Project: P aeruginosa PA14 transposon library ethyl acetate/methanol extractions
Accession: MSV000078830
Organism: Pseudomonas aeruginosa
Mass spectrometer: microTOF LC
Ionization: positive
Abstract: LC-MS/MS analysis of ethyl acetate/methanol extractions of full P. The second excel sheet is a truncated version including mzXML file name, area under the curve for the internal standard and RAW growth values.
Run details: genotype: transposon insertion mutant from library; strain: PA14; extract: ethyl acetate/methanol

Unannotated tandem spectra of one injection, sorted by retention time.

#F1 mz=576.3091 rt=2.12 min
125.0708|15, 155.0958|29, 176.0821|15, 183.1473|27, 187.1384|15, 209.0979|19, 216.1374|14, 217.1214|83, 218.1243|26, 226.1203|21, 234.1080|19, 235.1201|49, 237.1286|16, 245.1266|23, 266.1276|70, 267.1331|16, 300.1384|20, 314.1704|100, 315.1593|48, 327.1511|22, 331.1613|26, 363.1777|44, 364.1749|19, 397.6989|17, 405.7122|25, 428.2104|31, 500.2373|18, 573.3117|18

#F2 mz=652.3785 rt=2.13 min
70.0698|6, 110.0744|8, 147.0680|6, 169.1292|10, 181.0989|6, 183.1489|6, 185.1673|7, 197.1270|10, 208.1046|6, 209.0931|7, 211.1508|7, 217.1166|38, 218.1228|7, 226.1164|15, 244.1305|72, 282.1314|6, 310.2104|19, 314.1707|100, 315.1769|6, 322.1698|9, 339.1965|11, 340.2104|7, 404.7082|6, 420.2290|7, 440.2313|9, 441.2483|6, 487.7353|6, 634.3499|19

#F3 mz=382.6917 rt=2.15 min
70.0668|42, 84.0443|15, 110.0725|100, 120.0834|22, 127.0849|15, 129.1018|18, 130.0915|17, 155.0893|32, 167.0796|35, 178.0483|16, 181.0966|14, 183.1409|15, 185.0910|22, 195.0733|24, 196.0590|26, 211.1419|18, 213.0872|17, 215.1378|26, 217.1263|26, 235.1131|31, 237.1265|14, 244.1664|84, 249.0975|21, 259.1366|26, 264.1264|16, 266.1267|66, 306.1328|15, 363.1626|14

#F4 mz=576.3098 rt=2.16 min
110.0733|28, 136.0810|10, 181.0909|12, 183.1475|18, 187.1386|13, 211.1419|10, 212.1478|9, 217.1171|55, 223.1517|17, 226.1159|20, 235.1155|20, 244.1319|17, 245.1277|21, 249.0969|12, 251.1470|9, 259.1370|11, 266.1279|12, 314.1722|100, 315.1552|17, 321.1911|10, 331.1562|28, 339.2120|11, 349.1890|9, 363.1839|40, 406.2228|12, 428.2178|24, 429.2184|9, 431.1711|12

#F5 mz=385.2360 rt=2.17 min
70.0671|41, 84.0417|15, 110.0725|62, 127.0875|54, 147.1222|16, 155.0850|88, 167.0765|17, 169.1324|31, 181.0954|15, 183.1470|18, 185.0978|20, 195.0755|13, 209.1064|14, 211.1415|25, 215.1393|100, 217.1322|16, 235.1124|23, 237.1264|19, 244.1647|27, 249.0992|23, 259.1350|65, 266.1228|50, 272.1604|43, 282.1560|15, 292.1408|17, 314.1733|15, 315.1467|23, 363.1737|30

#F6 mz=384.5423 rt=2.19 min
70.0658|24, 101.0697|7, 110.0734|25, 127.0855|18, 128.0880|6, 136.0710|7, 143.1159|8, 147.1145|9, 155.0825|47, 156.0761|8, 167.0794|7, 169.1345|10, 180.1050|6, 181.0955|8, 183.1466|14, 207.1255|10, 215.1386|100, 216.1397|13, 217.1204|14, 235.1153|18, 244.1685|10, 259.0589|7, 259.1303|19, 266.1282|13, 272.1639|19, 314.6575|19, 328.1573|7, 363.1703|9

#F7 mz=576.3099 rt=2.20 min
70.0656|14, 84.0464|14, 110.0744|17, 171.0798|25, 175.0966|14, 183.1516|24, 211.1364|24, 213.1240|28, 216.1041|14, 217.1194|84, 218.1287|16, 223.1537|15, 229.1563|17, 235.1182|38, 237.1213|25, 245.1327|18, 249.0942|21, 259.1307|20, 266.1207|49, 267.1301|14, 301.1505|14, 314.1706|100, 315.1589|58, 316.1834|17, 323.1704|16, 349.1690|14, 363.1737|40, 428.2175|30

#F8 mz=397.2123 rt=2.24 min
70.0709|14, 72.0804|13, 84.0356|11, 86.0963|33, 98.0952|10, 110.0656|12, 111.0731|11, 119.0715|10, 127.0846|15, 140.0352|11, 143.1164|35, 178.0526|11, 181.1190|10, 183.1501|39, 197.1380|15, 201.0607|13, 210.0987|10, 226.1231|16, 229.1566|100, 230.1557|17, 232.1189|10, 233.1299|13, 247.1145|11, 261.1149|10, 305.1746|10, 306.1329|9, 351.1967|11, 376.6802|11

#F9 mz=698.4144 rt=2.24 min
156.0758|13, 171.1116|22, 183.1468|36, 200.1398|12, 208.1170|12, 211.1454|19, 217.1210|100, 226.1178|17, 229.1554|39, 244.1489|14, 245.1046|29, 261.1252|13, 268.1658|13, 294.1833|19, 312.1883|98, 314.1681|37, 318.1658|57, 365.2386|15, 383.2163|24, 388.1476|13, 406.7372|12, 482.2910|27, 483.2976|15, 486.2788|12, 493.2272|14, 508.9937|12, 528.2956|31, 529.3143|21

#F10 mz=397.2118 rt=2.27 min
70.0656|14, 72.0851|11, 98.0952|6, 120.0858|6, 134.0735|7, 140.0880|6, 143.1213|7, 147.1145|6, 156.1020|6, 157.1206|9, 169.0600|7, 178.0610|6, 183.1417|15, 184.1424|7, 185.1645|7, 187.1299|6, 196.0995|8, 219.1381|6, 228.1350|7, 229.1546|100, 230.1645|9, 240.1410|6, 249.1024|6, 251.1229|6, 254.1148|10, 266.1654|6, 291.1399|7, 319.1837|8

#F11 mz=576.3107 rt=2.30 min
110.0742|41, 120.0789|13, 127.0887|17, 175.0905|22, 181.0931|18, 183.1479|15, 207.1276|16, 211.1427|20, 216.0975|14, 217.1211|64, 223.1528|22, 226.1173|28, 229.1538|24, 235.1175|22, 236.1296|13, 245.1296|28, 251.1465|17, 266.1256|42, 314.1695|100, 315.1602|19, 331.1618|33, 345.1649|16, 363.1814|51, 376.1684|14, 391.1667|14, 405.7143|13, 428.2137|32, 429.2137|20

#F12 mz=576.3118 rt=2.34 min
70.0689|17, 110.0738|39, 155.0968|33, 169.1048|15, 178.1331|18, 183.1472|39, 207.1215|18, 211.1439|51, 212.1448|21, 217.1139|40, 221.0998|15, 223.1535|40, 226.1053|23, 235.1210|16, 249.0965|16, 251.1505|38, 259.1335|16, 266.1270|42, 314.1718|100, 326.1847|21, 363.1794|55, 364.1812|28, 381.2085|21, 405.7120|16, 419.7149|21, 486.2694|28, 487.2652|16, 573.2990|20

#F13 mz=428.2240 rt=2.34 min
70.0690|20, 101.0652|19, 110.0739|57, 113.0702|14, 127.0890|24, 155.0865|23, 167.0892|16, 168.1080|15, 173.1341|15, 186.1293|41, 195.0949|18, 197.1235|23, 207.1186|20, 211.1457|19, 215.1382|100, 217.1183|19, 229.1539|15, 235.1171|24, 252.0786|28, 256.1308|27, 266.1215|14, 269.1056|46, 284.1231|57, 315.1559|15, 318.1364|16, 318.6596|16, 363.1761|14, 397.1730|20

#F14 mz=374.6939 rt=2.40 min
70.0671|36, 84.0468|13, 110.0678|17, 116.0653|15, 120.0769|16, 122.0599|15, 130.0845|20, 147.1159|16, 160.0424|12, 167.0826|100, 173.1286|11, 181.0890|14, 183.1492|11, 185.0955|26, 185.1646|14, 201.1059|11, 213.1587|12, 217.1340|73, 233.1020|13, 237.1373|17, 242.1431|13, 244.1673|81, 260.1066|11, 262.1047|11, 266.1552|12, 288.1052|13, 303.0738|11, 351.6748|11

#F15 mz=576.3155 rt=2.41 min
101.0718|22, 110.0744|33, 155.0898|35, 156.0838|23, 178.1320|25, 183.1480|81, 199.0797|23, 209.0953|17, 211.1422|65, 217.1177|65, 223.1514|26, 229.1621|24, 235.1160|41, 245.1333|32, 251.1512|100, 259.1359|21, 266.1256|27, 277.1117|16, 314.1674|71, 326.1981|35, 345.1646|19, 363.1762|48, 397.2166|21, 428.2217|28, 483.2277|19, 500.2310|20, 556.2772|20, 573.3069|24

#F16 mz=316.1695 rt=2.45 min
68.0502|10, 84.0843|19, 96.0544|10, 101.1103|13, 112.0898|16, 120.0822|20, 124.0396|12, 143.1829|13, 146.0650|17, 173.1286|12, 175.1220|14, 181.1362|10, 183.1261|42, 185.0639|13, 188.0641|18, 195.0790|31, 200.1517|25, 209.0929|10, 212.0944|22, 213.0970|16, 227.1223|13, 229.1526|12, 238.0805|15, 244.1335|12, 255.1102|16, 272.1358|100, 295.0163|12, 298.1537|24

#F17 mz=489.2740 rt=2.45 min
86.0995|13, 136.0758|39, 167.0769|7, 183.1499|60, 201.1226|14, 211.1428|45, 212.1548|8, 216.1049|8, 217.1377|18, 226.1511|9, 229.1533|100, 232.1154|8, 233.1267|86, 234.1333|13, 235.1475|19, 236.1469|7, 245.1286|19, 261.1201|26, 263.1372|61, 264.1415|9, 279.1352|27, 280.1370|11, 316.1619|8, 337.1258|7, 341.1049|8, 376.1931|13, 400.1821|7, 417.2166|8

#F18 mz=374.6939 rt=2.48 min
70.0692|13, 84.0434|9, 84.0843|14, 120.0847|11, 122.0574|12, 140.0712|9, 147.1129|37, 166.0650|7, 167.0816|85, 178.0441|7, 180.1168|10, 185.0922|29, 186.0912|10, 197.1215|15, 209.1208|8, 215.0894|17, 217.1341|46, 218.1330|14, 226.1543|22, 227.1465|11, 229.1528|19, 233.0918|23, 234.0847|7, 243.1323|13, 244.1656|100, 245.1543|16, 253.1733|9, 319.0928|10

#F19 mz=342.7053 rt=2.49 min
70.0667|6, 71.0721|6, 72.0872|6, 86.0968|31, 102.0546|10, 110.0706|10, 116.0653|6, 120.0841|10, 140.1455|16, 152.0804|7, 157.0967|6, 165.0955|5, 183.1530|12, 185.1646|11, 197.1338|11, 213.0885|17, 214.1264|7, 215.1383|100, 216.1405|12, 225.1260|10, 229.1600|13, 230.1218|14, 240.1240|6, 243.1322|67, 244.1461|7, 265.1785|7, 296.1536|9, 305.1747|7

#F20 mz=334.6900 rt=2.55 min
86.0954|73, 110.0208|8, 110.1011|12, 125.0722|13, 129.1016|8, 137.0789|9, 138.0882|8, 141.1057|15, 151.0913|9, 156.1010|40, 157.0777|9, 166.0965|8, 167.0831|73, 184.1055|27, 195.0746|16, 201.1254|100, 202.1240|12, 211.1436|11, 212.1030|37, 229.1567|51, 239.1419|22, 263.1344|11, 267.1399|10, 268.1552|9, 303.1175|8, 306.1547|7, 309.1537|22, 317.7046|9

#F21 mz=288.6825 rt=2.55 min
70.0689|13, 83.0645|20, 85.0806|6, 86.0973|5, 95.0598|10, 106.0461|8, 110.0722|100, 111.0757|8, 116.0725|20, 123.1182|6, 124.0853|8, 132.0733|6, 144.0687|5, 158.0566|8, 164.1074|5, 166.0565|7, 178.1357|59, 179.1377|11, 183.1065|6, 193.1372|6, 197.1410|8, 206.1206|10, 223.1529|47, 224.1522|8, 243.1422|8, 251.1529|27, 270.1828|7, 277.1748|6

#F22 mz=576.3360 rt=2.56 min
110.0724|32, 116.0719|9, 155.0929|9, 178.1354|26, 183.1459|64, 198.1337|13, 206.1314|10, 211.1411|78, 217.1155|36, 223.1517|100, 224.1587|10, 229.1511|24, 243.1323|11, 244.1333|10, 249.1126|9, 251.1493|42, 252.1515|11, 266.1239|18, 309.1398|9, 314.1757|22, 326.2042|20, 330.2091|13, 339.1959|10, 461.2736|9, 468.2400|10, 500.2299|10, 574.3221|14, 576.3333|12

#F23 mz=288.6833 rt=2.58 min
70.0678|19, 82.0569|5, 86.0948|22, 95.0636|13, 107.0623|6, 110.0734|100, 116.0721|39, 118.0720|5, 133.0642|6, 141.1082|7, 149.1158|6, 154.0992|6, 155.0739|9, 166.0644|6, 178.1321|88, 183.1490|16, 201.1147|9, 206.1295|6, 208.1536|7, 213.1119|7, 217.0943|7, 219.0996|8, 223.1546|56, 224.1586|17, 225.0167|5, 233.1395|6, 244.1473|6, 251.1475|23

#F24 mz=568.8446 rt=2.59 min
86.0985|7, 115.0877|10, 169.1352|25, 183.1186|7, 186.1253|18, 197.1253|15, 198.1265|10, 201.1168|7, 210.1496|7, 213.0862|13, 226.1205|35, 230.1127|100, 231.1127|9, 241.0861|6, 243.1374|6, 284.1189|10, 288.1265|6, 314.1474|6, 328.2212|11, 338.1316|6, 339.2023|15, 342.2433|10, 356.2231|6, 440.2482|7, 441.7038|7, 451.2238|6, 468.2455|27, 469.2359|12

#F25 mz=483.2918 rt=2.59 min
70.0684|24, 155.0819|14, 169.1345|19, 183.1507|27, 185.0943|16, 211.1438|67, 215.1396|100, 216.1349|21, 223.1561|14, 230.1031|16, 235.0860|15, 244.1300|17, 252.0984|15, 268.1582|15, 295.1830|22, 297.1877|13, 302.6852|14, 308.1913|24, 316.1809|19, 325.1097|15, 331.1673|16, 353.2159|15, 354.1891|13, 363.6686|17, 365.2871|13, 391.2426|18, 408.2603|18, 422.2466|13

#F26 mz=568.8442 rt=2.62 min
129.1018|8, 158.0889|5, 169.1332|5, 186.1189|5, 196.1472|5, 197.1306|5, 198.1224|6, 200.1759|6, 211.0884|4, 213.0888|9, 214.0888|7, 214.1555|5, 217.1322|7, 226.1216|24, 227.1142|5, 230.1147|100, 231.1090|11, 287.1106|4, 326.2096|6, 339.2010|15, 341.1755|4, 349.1094|4, 356.2285|5, 371.1987|4, 441.2178|4, 468.2480|17, 538.3680|5, 553.3342|5

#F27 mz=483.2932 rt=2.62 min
70.0656|17, 116.0653|13, 126.0527|11, 152.1118|10, 171.1049|11, 183.1492|34, 195.1103|32, 197.1290|17, 207.0792|11, 211.1392|27, 215.1402|100, 216.1450|13, 229.1592|10, 262.0903|12, 267.0917|12, 275.1483|13, 294.1847|12, 296.1340|14, 299.1691|10, 308.2036|18, 309.1963|12, 355.1857|11, 357.6647|11, 391.2265|12, 402.7362|12, 409.2473|19, 415.2398|10, 440.2451|16

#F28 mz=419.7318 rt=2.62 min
70.0654|31, 110.0709|13, 127.0877|30, 133.0643|17, 155.0825|90, 156.0867|15, 172.1152|14, 176.0924|15, 183.1472|83, 188.1456|21, 197.1214|15, 213.0954|36, 217.1317|87, 230.1146|100, 231.1245|17, 240.1687|23, 245.1270|96, 248.1777|14, 252.1364|52, 253.1381|16, 257.0912|13, 259.1384|14, 268.1619|13, 269.1583|13, 286.2005|20, 312.1398|13, 337.2226|33, 399.1983|35

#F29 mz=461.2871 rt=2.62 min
98.0636|9, 110.0710|10, 129.1091|10, 155.1145|9, 156.0678|11, 195.1130|9, 199.1041|10, 209.0928|9, 217.0817|21, 224.1858|11, 229.1664|12, 232.1188|13, 234.1139|10, 252.1455|16, 255.1242|9, 259.1308|9, 263.1383|100, 285.8052|10, 297.1220|9, 314.6675|10, 328.6709|10, 348.1751|9, 360.1986|34, 361.0722|10, 362.1929|9, 364.2239|13, 372.1660|10, 390.1468|12

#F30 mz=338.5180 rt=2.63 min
86.0949|11, 110.0750|100, 120.0790|10, 122.0458|11, 129.1057|20, 147.1068|21, 148.0747|11, 151.0916|10, 166.0650|12, 169.1677|12, 180.0997|13, 183.0887|10, 189.1057|11, 203.1131|15, 217.1414|15, 221.1042|15, 223.1520|12, 226.1273|13, 233.1201|11, 244.1520|11, 246.1035|12, 254.1274|21, 259.1513|11, 260.0756|14, 262.1149|13, 271.1384|12, 313.1993|10, 336.1199|14

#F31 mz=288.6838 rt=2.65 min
70.0655|13, 93.0455|5, 95.0599|5, 110.0734|100, 111.0744|5, 116.0716|15, 178.1343|39, 179.1347|4, 206.1280|6, 223.1569|61, 224.1573|8, 251.1486|16

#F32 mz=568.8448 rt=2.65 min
86.0977|4, 184.1510|5, 213.0899|11, 215.1423|5, 226.1190|38, 227.1264|7, 229.1530|9, 230.1145|100, 231.1122|13, 244.1516|4, 311.2093|6, 339.2040|20, 340.2066|5, 353.1797|6, 355.1856|4, 440.2505|5, 451.2158|4, 468.2413|24, 469.2421|7

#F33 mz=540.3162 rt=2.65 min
70.0665|17, 84.0451|7, 116.0652|6, 148.1134|6, 155.1167|23, 183.1178|18, 200.1396|62, 211.1427|16, 215.1376|100, 216.1451|12, 228.1363|16, 229.1531|7, 230.1130|7, 294.1769|14, 308.1983|13, 310.2088|7, 310.6775|9, 312.1914|14, 313.1532|9, 316.1906|10, 365.2112|10, 368.2291|7, 391.2280|16, 407.1871|8, 409.2472|11, 410.2172|7, 520.2688|8, 537.3000|13

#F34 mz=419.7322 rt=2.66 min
70.0673|37, 86.0960|17, 120.0850|19, 155.0800|66, 168.0917|11, 177.0927|11, 180.0825|11, 183.1482|65, 194.1526|12, 197.1303|13, 213.0906|33, 217.1364|71, 224.1380|16, 230.1137|100, 240.1675|46, 243.1922|13, 245.1262|23, 246.1297|15, 252.1320|36, 254.1477|13, 258.1876|11, 302.1481|11, 337.2265|33, 338.2176|15, 364.1186|11, 365.2335|12, 372.6702|11, 399.2028|11

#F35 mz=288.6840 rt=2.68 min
70.0673|15, 83.0620|5, 95.0610|6, 110.0728|100, 111.0777|7, 116.0717|24, 178.1358|48, 179.1449|5, 206.1306|7, 223.1550|60, 224.1618|6, 251.1504|8

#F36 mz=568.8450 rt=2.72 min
70.0685|4, 115.0879|6, 129.1004|6, 133.0618|4, 183.1483|6, 198.1229|12, 200.1721|4, 213.0863|19, 214.1527|8, 215.1391|4, 226.1176|54, 227.1281|6, 230.1154|100, 231.1145|8, 243.1389|8, 339.2021|18, 356.2188|5, 468.2464|25, 469.2455|7

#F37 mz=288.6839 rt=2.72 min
70.0673|21, 93.0475|6, 95.0592|7, 110.0733|99, 111.0794|13, 116.0712|22, 138.0661|8, 178.1344|83, 179.1340|21, 183.1492|6, 206.1314|7, 223.1570|100, 224.1612|19, 234.1282|4, 251.1497|20, 252.1537|5

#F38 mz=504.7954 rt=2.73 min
116.0653|17, 133.0570|20, 169.1310|22, 184.0791|17, 197.1214|23, 198.1261|32, 199.1199|19, 201.1275|17, 213.0919|14, 215.1340|27, 217.1233|19, 226.1185|77, 227.1131|20, 229.1475|23, 230.1143|100, 244.1466|15, 266.1614|21, 294.1830|26, 307.1805|16, 316.8764|15, 325.1837|29, 340.2043|14, 341.1360|15, 371.1954|18, 438.2715|32, 440.2581|18, 468.2470|48, 469.2507|26

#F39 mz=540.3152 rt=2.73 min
86.0949|18, 104.0539|6, 141.1008|9, 147.0792|6, 155.1198|11, 169.1264|6, 191.1225|9, 195.1131|7, 196.1205|9, 197.1277|10, 200.1423|56, 201.1195|11, 211.1455|21, 212.1085|7, 215.1387|100, 216.1472|9, 227.1028|7, 229.1589|7, 279.1287|7, 280.1440|8, 308.1947|14, 311.6785|10, 345.7117|7, 391.2355|9, 409.2407|12, 422.2364|7, 441.7044|6, 537.3023|11

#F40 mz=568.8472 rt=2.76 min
70.0676|5, 115.0888|6, 129.0992|9, 133.0616|6, 197.1306|5, 198.1230|7, 213.0884|19, 214.1574|5, 226.1193|47, 227.1213|8, 230.1149|100, 231.1183|15, 242.1545|4, 243.1429|6, 329.2022|4, 339.2040|18, 340.2026|4, 468.2439|28, 469.2471|7

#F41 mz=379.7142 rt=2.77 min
70.0692|19, 72.0829|12, 84.0843|12, 120.0785|22, 129.0947|12, 141.1101|12, 143.1162|31, 156.0998|12, 165.1091|13, 169.1267|30, 170.1370|18, 171.1112|37, 172.1070|11, 183.1095|27, 197.1275|24, 199.1090|55, 203.0268|14, 213.0844|12, 217.1350|100, 218.1431|24, 228.1064|15, 229.1221|30, 230.1131|21, 245.1291|71, 268.1637|30, 301.1350|13, 316.1890|17, 338.1566|11

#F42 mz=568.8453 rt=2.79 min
70.0653|10, 86.0986|6, 115.0887|7, 129.1017|5, 133.0620|4, 155.0822|5, 183.1480|5, 198.1250|4, 211.1513|4, 213.0893|11, 214.0905|6, 226.1196|48, 227.1129|6, 228.1756|7, 230.1124|100, 231.1187|9, 243.1433|6, 308.1888|4, 339.2080|19, 353.1841|5, 451.2132|5, 468.2477|15, 469.2548|5

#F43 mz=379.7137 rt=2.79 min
70.0711|16, 72.0842|16, 84.0493|10, 102.0547|12, 110.0746|8, 120.0805|13, 139.0819|8, 143.1211|21, 169.1233|15, 171.1112|24, 174.1198|13, 183.1149|12, 194.1263|17, 199.1111|20, 217.1345|100, 218.1375|16, 227.1053|55, 245.1315|26, 246.1281|11, 263.1483|11, 268.1620|19, 270.1635|9, 298.1732|14, 310.1581|9, 317.1717|7, 326.1759|10, 344.1798|18, 372.6708|8

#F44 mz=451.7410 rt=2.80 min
86.0950|27, 120.0808|100, 121.0882|15, 140.1485|13, 156.0760|9, 183.1529|11, 184.0700|16, 189.1147|8, 195.0812|12, 201.1213|11, 207.1095|12, 211.1401|8, 212.1017|33, 218.0958|12, 229.1531|63, 230.1569|12, 235.1158|16, 242.1005|11, 245.1294|9, 261.1461|9, 309.1397|9, 332.1294|25, 333.1329|13, 350.1404|33, 351.1534|9, 411.1719|8, 411.3658|8, 447.1837|10

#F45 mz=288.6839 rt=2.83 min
70.0680|6, 86.1008|4, 93.0455|5, 110.0729|100, 111.0702|7, 116.0730|36, 138.0759|9, 155.0979|4, 161.1085|5, 167.1556|5, 178.1329|75, 179.1352|10, 181.1105|7, 183.1459|4, 206.1320|6, 221.1612|5, 223.1559|90, 224.1619|7, 233.1369|5, 234.1379|5, 251.1504|29

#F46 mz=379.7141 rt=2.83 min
70.0663|23, 72.0871|10, 102.0546|11, 120.0781|18, 141.1038|15, 143.1143|26, 158.0969|14, 169.1327|23, 170.0926|14, 171.1150|15, 183.1097|33, 194.1172|14, 197.1218|10, 201.1149|12, 209.0929|10, 213.1029|15, 217.1333|100, 218.1302|16, 226.1444|13, 227.1053|53, 229.1256|30, 245.1319|73, 246.1348|25, 268.1695|18, 296.1412|14, 326.1767|21, 332.1702|13, 344.1756|17

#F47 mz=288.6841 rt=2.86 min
70.0681|5, 83.0599|5, 86.0968|7, 93.0485|5, 95.0574|4, 110.0731|100, 111.0754|6, 116.0715|11, 178.1338|49, 181.1103|4, 223.1532|34, 224.1622|7, 251.1489|11

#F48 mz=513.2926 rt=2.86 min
120.0796|21, 138.0210|8, 155.0792|11, 171.1484|35, 195.1177|23, 199.1404|16, 217.1343|31, 226.1111|12, 227.1020|14, 245.1159|100, 247.1303|9, 314.0796|8, 314.1940|12, 326.1909|9, 330.2173|14, 342.1816|33, 343.1858|11, 358.2177|9, 359.2190|8, 360.2246|9, 375.2388|10, 394.1984|10, 397.6863|8, 427.2630|15, 455.2598|27, 456.2622|8, 472.2956|9, 486.2684|11

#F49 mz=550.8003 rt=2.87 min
127.0819|9, 136.0735|9, 155.0810|20, 183.1504|26, 185.1542|5, 197.0980|7, 200.1374|6, 213.0933|6, 214.0901|6, 217.1365|12, 229.1526|30, 230.1133|100, 231.1101|6, 235.1489|14, 245.1339|15, 252.1334|10, 263.1428|9, 326.1892|6, 337.2242|27, 365.2172|14, 366.2257|6, 371.2045|5, 398.6784|6, 399.2128|5, 439.1931|33, 462.2242|5, 472.6922|5, 512.0320|5

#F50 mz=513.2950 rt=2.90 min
70.0686|8, 84.0462|5, 120.0823|14, 126.0558|11, 148.0601|5, 167.1187|7, 171.1481|34, 181.0943|9, 195.1139|22, 196.1167|5, 199.1404|7, 209.0927|12, 214.1376|19, 217.1348|28, 227.1020|10, 233.1606|7, 245.1174|100, 246.1262|8, 341.1895|5, 342.1797|39, 343.1855|8, 355.1528|5, 358.2176|10, 427.2749|11, 455.2634|21, 456.2694|6, 472.2934|12, 486.2691|10

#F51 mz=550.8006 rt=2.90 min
70.0709|7, 110.0745|4, 120.0859|4, 133.0615|6, 136.0749|17, 137.0764|4, 155.0819|13, 183.1486|22, 211.1447|5, 213.0874|13, 217.1361|21, 229.1535|8, 230.1136|100, 231.1132|8, 233.1266|6, 235.1422|13, 240.1652|5, 245.1250|14, 246.1295|6, 252.1325|9, 263.1361|9, 326.2034|5, 337.2195|37, 338.2249|6, 342.1727|4, 365.2196|31, 366.2256|5, 484.2805|6
